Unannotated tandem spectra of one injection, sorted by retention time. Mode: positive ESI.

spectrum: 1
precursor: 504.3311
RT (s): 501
ProductMz & Relative [%] \\
504.3274 & 100 \\
501.3289 & 5 \\

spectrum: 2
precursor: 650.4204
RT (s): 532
ProductMz & Relative [%] \\
650.4198 & 100 \\
647.4501 & 7 \\
647.4903 & 6 \\
377.2212 & 4 \\
259.7776 & 4 \\
648.4763 & 4 \\

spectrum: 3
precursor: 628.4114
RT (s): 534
ProductMz & Relative [%] \\
628.4097 & 100 \\
177.1106 & 4 \\
133.0847 & 4 \\

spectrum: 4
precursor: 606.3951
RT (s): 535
ProductMz & Relative [%] \\
606.3949 & 100 \\
144.0800 & 3 \\

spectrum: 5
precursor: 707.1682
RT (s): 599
ProductMz & Relative [%] \\
707.1684 & 100 \\
357.0667 & 3 \\

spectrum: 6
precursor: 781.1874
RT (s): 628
ProductMz & Relative [%] \\
781.1868 & 100 \\
184.0733 & 4 \\
285.0083 & 3 \\
286.0050 & 2 \\
355.0686 & 2 \\
357.0666 & 2 \\

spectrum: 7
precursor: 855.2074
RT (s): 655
ProductMz & Relative [%] \\
855.2021 & 100 \\
799.6792 & 10 \\
355.0644 & 7 \\
299.0630 & 5 \\
357.0687 & 5 \\

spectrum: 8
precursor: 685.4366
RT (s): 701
ProductMz & Relative [%] \\
685.4372 & 100 \\
295.8949 & 2 \\

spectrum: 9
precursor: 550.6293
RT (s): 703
ProductMz & Relative [%] \\
550.6300 & 100 \\
298.3513 & 4 \\

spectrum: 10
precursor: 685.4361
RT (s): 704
ProductMz & Relative [%] \\
685.4365 & 100 \\
685.2916 & 1 \\

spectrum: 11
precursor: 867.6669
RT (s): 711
ProductMz & Relative [%] \\
799.6796 & 100 \\
800.6822 & 61 \\
801.6857 & 16 \\
495.4367 & 7 \\
799.5676 & 5 \\

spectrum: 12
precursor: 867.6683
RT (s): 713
ProductMz & Relative [%] \\
799.6763 & 100 \\
800.6793 & 51 \\
801.6901 & 15 \\
543.4421 & 4 \\
802.6859 & 4 \\

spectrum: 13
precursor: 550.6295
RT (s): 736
ProductMz & Relative [%] \\
550.6302 & 100 \\
135.0033 & 4 \\
173.9896 & 4 \\

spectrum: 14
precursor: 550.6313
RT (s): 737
ProductMz & Relative [%] \\
550.6291 & 100 \\

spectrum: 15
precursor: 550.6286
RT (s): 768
ProductMz & Relative [%] \\
550.6295 & 100 \\
298.3481 & 3 \\

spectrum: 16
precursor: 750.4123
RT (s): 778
ProductMz & Relative [%] \\
709.3800 & 100 \\
710.3838 & 52 \\
711.3829 & 46 \\
712.3911 & 18 \\
693.3535 & 6 \\
317.8746 & 5 \\
713.3910 & 5 \\

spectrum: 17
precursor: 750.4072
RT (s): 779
ProductMz & Relative [%] \\
709.3767 & 100 \\
711.3817 & 58 \\
710.3832 & 45 \\
712.3785 & 18 \\
713.3779 & 6 \\
317.8752 & 5 \\

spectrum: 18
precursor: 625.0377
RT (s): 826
ProductMz & Relative [%] \\
622.0292 & 100 \\
623.0317 & 18 \\
540.0059 & 12 \\
558.0162 & 4 \\
477.9896 & 4 \\
475.9944 & 3 \\
393.9702 & 2 \\
455.9879 & 2 \\
415.9723 & 2 \\
413.9782 & 2 \\
541.0093 & 1 \\
331.9547 & 1 \\
351.9591 & 1 \\

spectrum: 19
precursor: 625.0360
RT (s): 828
ProductMz & Relative [%] \\
622.0289 & 100 \\
623.0320 & 18 \\
540.0063 & 12 \\
477.9891 & 5 \\
558.0163 & 4 \\
475.9937 & 2 \\
393.9707 & 2 \\
455.9858 & 2 \\
413.9771 & 2 \\
415.9724 & 1 \\
541.0084 & 1 \\
331.9534 & 1 \\

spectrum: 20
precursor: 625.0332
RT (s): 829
ProductMz & Relative [%] \\
622.0287 & 100 \\
623.0317 & 17 \\
540.0062 & 11 \\
477.9894 & 4 \\
558.0162 & 4 \\
393.9711 & 2 \\
475.9944 & 2 \\
455.9888 & 2 \\
413.9780 & 2 \\
541.0085 & 2 \\
415.9732 & 1 \\
331.9540 & 1 \\

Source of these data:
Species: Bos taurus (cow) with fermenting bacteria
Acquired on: maXis
Method: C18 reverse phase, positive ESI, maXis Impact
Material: milk with yogurt culture
Brand: homemade (Horizon milk+Kroger yogurt)
Extract: ethanol-water (19:1)
Data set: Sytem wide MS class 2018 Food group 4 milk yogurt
